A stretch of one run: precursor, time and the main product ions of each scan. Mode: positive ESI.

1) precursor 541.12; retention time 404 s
strong (>30%): 541.1174 428.8529 446.8613 429.8526 430.8475 448.8574
medium (5-30%): 447.8618 466.8183 107.9670 452.8248 72.0811 410.8446 454.8146 92.0387 432.8491 496.8168 440.2829 301.0614 465.8725 264.9937
weak (<5%): 357.3860 80.9967

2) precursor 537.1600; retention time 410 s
strong (>30%): 428.8517 446.8616 299.0603
medium (5-30%): 300.0598 167.0545 464.8703 415.0343 495.7966 301.0577 107.9667 149.0439 239.0933 410.8412 282.9048
weak (<5%): 91.0576 485.8110 467.8006 477.7854 344.9760 496.8083 359.0252 374.8987

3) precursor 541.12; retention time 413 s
strong (>30%): 541.1175 428.8499 430.8451 446.8645 448.8575 447.8592 429.8520
medium (5-30%): 92.0471 452.8268 302.9669 410.8384 468.8744 301.0588 72.0811 107.9664 430.3885 464.8725 254.8515 125.0523

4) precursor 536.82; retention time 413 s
strong (>30%): 299.0606 167.0546 428.8493
medium (5-30%): 300.0621 415.0337 446.8604 485.8109 495.7962 359.0255 344.9733 467.7956 301.0586 239.0933 91.0575 107.9664 149.0439
weak (<5%): 417.0340 223.0615 472.8062 282.9026 168.0540 456.8322

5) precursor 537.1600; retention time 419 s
strong (>30%): 299.0602 428.8507 446.8625 167.0550
medium (5-30%): 464.8735 300.0609 107.9666 282.9034 301.0591 410.8397 495.7940 415.0333 344.9737 239.0947 467.7983 485.8121 300.9139 451.8708 374.9018 211.0926
weak (<5%): 359.0248 416.0363

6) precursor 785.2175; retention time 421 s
strong (>30%): 326.0739 398.0948 407.0992 551.1425 560.1508 479.1202 785.2144 560.6452
medium (5-30%): 713.6995 551.6451 713.1949 632.1691 651.1423 632.6675 254.0528 704.1896 327.0760 561.1514 480.1203 693.7051 127.0381
weak (<5%): 188.9224

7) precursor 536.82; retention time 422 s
strong (>30%): 299.0606 167.0549
medium (5-30%): 300.0614 428.8512 446.8584 415.0351 495.7978 359.0269 239.0937 301.0569 467.8004 344.9765 107.9666 513.8023 485.8108 451.0421 433.0328 416.0374
weak (<5%): 223.0648 468.0300 240.0946 205.9421

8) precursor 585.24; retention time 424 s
strong (>30%): 194.0918
medium (5-30%): 340.1484 92.0382
weak (<5%): 160.0959 246.0949 454.8336 341.1503 568.8313 377.1786 184.0963

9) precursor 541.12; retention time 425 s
strong (>30%): 541.1203 428.8492 430.8491 446.8619 448.8582 429.8498
medium (5-30%): 452.8247 471.7900 447.8588 107.9666 370.8770 467.3515 431.8550 372.0738 454.8259 333.1983 215.0208

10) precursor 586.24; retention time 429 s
strong (>30%): 194.0916 340.1496
medium (5-30%): 195.0953
weak (<5%): 341.1509 472.8299 160.0961 184.0964 376.2422 369.4019 410.8280 467.3526 96.0459 57.9403 51.0409

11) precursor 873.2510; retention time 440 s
strong (>30%): 326.0741 669.1520 794.2202 794.7215 479.1217 569.1520 398.0934 795.2182 551.1426 416.1067
medium (5-30%): 651.1409 569.6539 855.2110 704.1882 127.0389 704.6929 551.6440 670.1536 632.1676 785.2181 632.6720 407.0998

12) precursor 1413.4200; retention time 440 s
strong (>30%): 127.0386 145.0490 479.1232 326.0732 307.1015
medium (5-30%): 253.0695 651.1390 398.0956 632.1681 938.2536 785.7100 241.0693 254.0521 486.1280 159.0641 271.0805 109.0284 333.0813 163.0588 173.0443 308.1044 289.0908

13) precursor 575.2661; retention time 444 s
strong (>30%): 419.1747 199.1067
medium (5-30%): 70.0655 420.1799 322.1233 401.1639 127.0386 221.0756 171.1131
weak (<5%): 314.1313 69.0341 171.0730 496.0558 94.9984 58.0425

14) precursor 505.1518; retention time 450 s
strong (>30%): 347.0933 505.1505
medium (5-30%): 348.0961 428.8517 446.8613
weak (<5%): 86.0968 72.0813 245.0758 187.1069

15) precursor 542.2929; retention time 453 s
strong (>30%): 358.1705
medium (5-30%): 327.1282 70.0656 359.1725 155.0807 212.1017 340.1595 373.1707 261.1176
weak (<5%): 429.2057 72.0813 227.1017 204.0966 328.1316 86.0966

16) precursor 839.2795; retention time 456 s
strong (>30%): 681.2184 839.2755
medium (5-30%): 682.2236
weak (<5%): 97.0284 127.0388 333.0817 85.0289 450.2729 288.2229 99.0445 273.2733 409.1742 159.0646 120.9912 92.0389 101.9959 316.1622 305.7622

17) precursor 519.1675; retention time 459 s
strong (>30%): 361.1087 519.1660
medium (5-30%): 362.1122
weak (<5%): 299.0602 167.0548

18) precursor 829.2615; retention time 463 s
strong (>30%): 750.2288 750.7308
medium (5-30%): 127.0388 159.0641 829.2556 660.2030 500.1464 751.2415 697.1816 326.0742 827.2487 521.1151 669.2071 377.0731 660.6926 753.1969 590.6978 333.0810 479.1223
weak (<5%): 616.2574 739.1971 321.3727

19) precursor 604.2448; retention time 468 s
strong (>30%): 238.0923
medium (5-30%): 220.0820 239.0956
weak (<5%): 240.1090 197.1278 249.1071

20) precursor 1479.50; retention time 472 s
strong (>30%): 1479.4857 1321.4457 159.0642
medium (5-30%): 127.0386 111.0439 1322.4380 1443.6833 145.0490 884.2126 751.1356 784.7917 534.7828 180.0338

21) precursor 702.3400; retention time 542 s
strong (>30%): 86.0967 658.3494 174.1342 70.0656 72.0812 289.1604 659.3535
medium (5-30%): 271.1504 245.1115 640.3356 120.0806 84.0811 243.1550 84.0447 115.0867 129.1021 102.0546 201.1224 630.3587 641.3340 241.1531 272.1329

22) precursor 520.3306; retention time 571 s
strong (>30%): 89.0599 133.0855
medium (5-30%): 177.1114 86.0967 87.0443 134.0889
weak (<5%): 131.0699 221.1382 70.0656 90.0633 503.3031 72.0813 175.0959 178.1148 120.0805

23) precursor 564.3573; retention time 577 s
strong (>30%): 89.0599 133.0856
medium (5-30%): 177.1114 86.0967 87.0443 70.0656 72.0812 120.0805 134.0889 131.0700
weak (<5%): 247.1433 90.0633 263.1378 221.1375 358.1703 107.0702 175.0956 178.1147 547.3333

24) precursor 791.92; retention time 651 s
strong (>30%): 263.1379 356.2282
medium (5-30%): 120.0806 264.1407 618.3591 129.1018 469.3086 424.2989 790.3939 376.2212 749.3760 768.9055 705.3180 750.3387 338.2158 243.1432 722.3456 217.1324 670.3512 733.3177 357.2302 748.3627

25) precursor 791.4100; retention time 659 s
strong (>30%): 263.1377
medium (5-30%): 356.2275 264.1410 618.3619 750.3381 129.1019 469.3105 424.2959 376.2217 120.0806 653.3260 705.3184 768.9213 243.1446 482.2598 338.2173 670.3508 686.4249 733.3123 722.3449 759.8993
weak (<5%): 570.3606

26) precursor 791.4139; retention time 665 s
strong (>30%): 263.1378
medium (5-30%): 356.2276 264.1409 618.3604 129.1019 469.3119 376.2217 424.2953 750.3375 338.2173 243.1440 768.9097 760.3986 722.3456 653.3248 670.3510 570.3595 482.2595 733.3160 705.3189 768.4156
weak (<5%): 357.2295

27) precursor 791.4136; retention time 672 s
strong (>30%): 263.1379
medium (5-30%): 356.2274 120.0806 264.1410 618.3634 129.1016 376.2210 750.3443 424.2917 469.3105 768.9078 653.3259 243.1436 338.2168 733.3157 636.3013 722.3445 482.2586 759.9019 686.4230 773.9027
weak (<5%): 768.4149

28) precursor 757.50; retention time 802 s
strong (>30%): 195.0022
medium (5-30%): 86.0965 563.4989
weak (<5%): 564.5059 94.9990 542.0446 176.9888 544.1057 393.1679 381.0540

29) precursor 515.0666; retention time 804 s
strong (>30%): 356.9097 407.0647 338.8989 389.0537 469.0342
medium (5-30%): 379.9253 451.0234 276.9286 412.0691 361.9143 294.9398 232.9402 250.9502 312.9207 430.0771 374.9215 357.9122 492.0465 452.0462 86.0968 377.0595 470.0375

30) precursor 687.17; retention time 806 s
strong (>30%): 355.0783
medium (5-30%): 242.9536 356.0813
weak (<5%): 357.0765 86.0966

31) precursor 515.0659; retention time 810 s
strong (>30%): 356.9095 407.0641 338.8994 469.0343 389.0533
medium (5-30%): 379.9259 451.0242 294.9405 412.0675 276.9283 361.9139 428.8412 86.0969 107.9670 250.9503 312.9190 446.8468 430.0796 232.9390 374.9210 377.0583 357.9124

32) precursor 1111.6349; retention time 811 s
strong (>30%): 1111.6355
medium (5-30%): 833.4059 92.0464
weak (<5%): 239.2643 449.1889 258.0520

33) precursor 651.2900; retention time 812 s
strong (>30%): 325.2721
medium (5-30%): 326.2757 184.0723 86.0966 155.0098 107.9667
weak (<5%): 173.0205 120.0808 229.0467 243.1150 109.1008 72.0813 89.0598 509.4151 139.1114 495.3980 508.4059 71.0863 121.1011 371.1024

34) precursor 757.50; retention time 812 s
strong (>30%): 195.0021
medium (5-30%): 86.0967 563.4995
weak (<5%): 564.5042 107.9672 585.4835 395.7989 226.1728

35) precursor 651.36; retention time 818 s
strong (>30%): 325.2723
medium (5-30%): 326.2751 243.1150 184.0729 107.9667 86.0966 155.0093
weak (<5%): 70.0654 109.1014 229.0457 508.4048 89.0595 98.9841 646.0962 173.0205 212.0972 185.0757 601.7642 355.7470 97.1010 550.1430

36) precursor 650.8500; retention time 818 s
strong (>30%): 325.2723
medium (5-30%): 326.2757 184.0726 243.1150 86.0967 155.0099 508.4057 107.9665
weak (<5%): 92.0459 120.0803 437.3942 173.0203 185.0765 610.2746 217.1358 247.0558 95.0859 123.8890 148.9551 71.0044 129.1489

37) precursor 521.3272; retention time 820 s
strong (>30%): 521.3275
medium (5-30%): 184.0726 104.1070
weak (<5%): 107.9666 504.3417 86.0967 298.9116 350.8916 282.9029 437.3935 439.0292 185.0760 339.2889 72.0813 299.0600 133.0855 90.9768

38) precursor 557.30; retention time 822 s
strong (>30%): 516.3552 418.1832 430.1830 313.2728 517.3586
medium (5-30%): 418.6852 430.6856 239.2349 476.2706 469.0334 337.1577 107.9668 358.1632 506.1487 419.1869 86.0967 476.7708 349.1576 362.8833 431.1847 314.2740
weak (<5%): 317.1759

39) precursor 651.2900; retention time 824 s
strong (>30%): 325.2716
medium (5-30%): 326.2758 184.0725 155.0097 107.9669 185.0759
weak (<5%): 243.1141 437.3930 508.4066 509.4124 86.0969 495.4030 173.0198 240.0788 98.9846 121.1006 95.0860 120.0809 72.0811 516.3536 133.0853 304.7000

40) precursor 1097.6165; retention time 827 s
strong (>30%): 1097.6187
medium (5-30%): 819.3983 86.0969
weak (<5%): 447.5327 246.8718 459.7267

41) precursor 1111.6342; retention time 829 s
strong (>30%): 1111.6348
medium (5-30%): 833.4134
weak (<5%): 92.0393 857.4100 834.4143 86.0969 697.1013 965.9838 773.5272 392.8944 161.1460 611.7735 610.7265 108.1134

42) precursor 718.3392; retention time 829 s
strong (>30%): 718.3376 617.2902
medium (5-30%): 571.2849 656.3374 618.2960 86.0969 599.2831 657.3416 572.2881 655.8039 107.9665 383.7467 674.3113 343.1583 262.2253
weak (<5%): 267.1568 379.3183 157.8497 235.1081 219.0275 259.8510

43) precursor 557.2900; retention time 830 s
strong (>30%): 516.3549 418.1837 430.1841 313.2726 517.3585
medium (5-30%): 418.6843 430.6841 107.9667 476.2715 239.2358 349.1576 419.1873 431.1866 86.0965 514.3397 263.0593 476.7713 337.1569 358.1648 515.3425 469.0344 314.2767

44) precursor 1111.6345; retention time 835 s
strong (>30%): 1111.6345
medium (5-30%): 833.4088 92.0390
weak (<5%): 857.4056 834.4179 858.4126 296.7881

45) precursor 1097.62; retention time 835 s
strong (>30%): 1097.6210
medium (5-30%): 819.3952 820.3917
weak (<5%): 350.7392 527.4805 86.0964 441.6840

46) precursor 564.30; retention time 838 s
strong (>30%): 425.1913 437.1911 425.6929 311.2568 437.6925
medium (5-30%): 270.0672 438.1914 365.1691 426.1953 307.0855 344.1653 312.2593 313.2718 81.0701 107.9668 155.0098
weak (<5%): 83.0859 395.1820 109.1009 57.0706 291.0013 437.0994

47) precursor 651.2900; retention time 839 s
strong (>30%): 325.2722
medium (5-30%): 184.0728 326.2740 155.0097 107.9668 120.0804
weak (<5%): 86.0964 173.0198 386.2019 437.3946 185.0754 508.4075 69.0704 234.9756 111.1167 223.2756

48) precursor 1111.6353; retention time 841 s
strong (>30%): 1111.6335
medium (5-30%): 833.4099
weak (<5%): 857.4076 834.4162 86.0967 858.4141 648.7090 549.2220 559.1008 480.3493

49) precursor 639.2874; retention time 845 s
strong (>30%): 313.2722
medium (5-30%): 270.3147 314.2761 107.9665 482.3913 155.0098 155.0696 311.2563 69.0340
weak (<5%): 350.8912 386.8814 86.0967 496.4003 596.2408 229.0450 313.2357 213.1458 173.0196 115.0863 288.9203 565.5087 302.8839

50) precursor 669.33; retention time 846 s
strong (>30%): 669.3254
medium (5-30%): 270.3141 107.9669 487.3347 86.0970 529.3867 437.3937 520.7715 70.0662 391.1474
weak (<5%): 216.0372 99.1025 70.9824

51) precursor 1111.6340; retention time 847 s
strong (>30%): 1111.6344
medium (5-30%): 833.4134
weak (<5%): 834.4136 857.4056 1071.2574 1096.1091 650.8336 450.0276 747.3986 439.4292 146.9872 146.1254

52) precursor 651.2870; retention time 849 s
strong (>30%): 325.2720
medium (5-30%): 326.2752 184.0725 107.9668 155.0100 270.3135
weak (<5%): 437.3944 325.3110 173.0204 508.4020 243.1147 86.0964 121.1006 120.0807 571.9910 81.0701 95.0855

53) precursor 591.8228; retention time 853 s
strong (>30%): 243.1150
medium (5-30%): 172.0783 443.7239 554.7875 555.2875 244.1169 86.0967 444.2252 339.2883 291.1939 132.0473 107.9668 444.7265 514.2910 124.0514 217.1362 216.1280
weak (<5%): 312.2586 95.0856 355.0677 309.2037 161.0952

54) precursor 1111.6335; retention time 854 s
strong (>30%): 1111.6332
medium (5-30%): 833.4079 857.4132 834.4161
weak (<5%): 773.5096 755.5509 838.6906 676.5420 664.3269 110.9549 107.9662 201.0273 143.0117 89.8728

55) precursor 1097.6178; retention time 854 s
strong (>30%): 1097.6189
medium (5-30%): 819.3920 92.0462
weak (<5%): 322.8759 339.1444 172.1904

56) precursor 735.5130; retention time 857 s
strong (>30%): 563.5005 564.5048
medium (5-30%): 95.0857 109.1011 57.0704 325.2714 81.0702 239.2356 97.1011 251.2363 83.0859 69.0703
weak (<5%): 123.1166 107.9666 121.1011 135.1159 71.0860 120.0803 313.2712 137.1321 729.9652 233.2250

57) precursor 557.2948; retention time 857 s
strong (>30%): 516.3544 418.1836 430.1832 313.2726 418.6842 517.3596
medium (5-30%): 430.6845 107.9665 419.1851 337.1558 476.2683 239.2347 358.1634 349.1578 431.1869 314.2742 514.3383 476.7691 117.0906 499.2759 175.1320 95.0855

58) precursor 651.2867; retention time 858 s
strong (>30%): 120.0805 325.2722 211.1432 239.1377 358.2108
medium (5-30%): 184.0727 326.2765 267.1323 249.1233 386.2065 107.9666 155.0097
weak (<5%): 437.3938 185.0756 291.0020 109.1009 173.0198 509.4140 634.3181

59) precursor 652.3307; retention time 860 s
strong (>30%): 120.0806 325.2722 239.1383 211.1436
medium (5-30%): 358.2108 326.2755 184.0723 386.2064 249.1223 107.9670 267.1327 155.0098 121.0837 92.0462
weak (<5%): 359.2146 173.0197 95.0858 437.3959 89.0599 86.0965 387.2072 69.0703

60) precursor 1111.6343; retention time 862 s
strong (>30%): 1111.6339
medium (5-30%): 833.4125 857.4146
weak (<5%): 834.4122 858.4179 949.3499 338.2761 401.0543 779.4614 125.0987 455.0416 614.3785 125.0402 320.2407 142.0543

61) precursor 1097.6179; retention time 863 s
strong (>30%): 1097.6180
medium (5-30%): 819.3983
weak (<5%): 843.3953 820.4112 520.1458 400.4590 180.8550 86.0964

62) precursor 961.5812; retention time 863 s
strong (>30%): 961.5807
medium (5-30%): 681.3419 683.3532
weak (<5%): 800.5264 921.5754 184.8505 551.7294 344.3983 107.9668

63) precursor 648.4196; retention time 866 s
strong (>30%): 184.0725
medium (5-30%): 507.4027 107.9667 508.4069 185.0762
weak (<5%): 109.1010 92.0470

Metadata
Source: Nostoc punctiforme
Mass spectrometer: Q Exactive
Preparation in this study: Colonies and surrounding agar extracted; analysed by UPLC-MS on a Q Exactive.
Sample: genotype: pks2 knockout; extract: agar surrounding colonies; strain: ATCC 29133 (PCC 73102)
Title: Nostoc punctiforme ATCC 29133
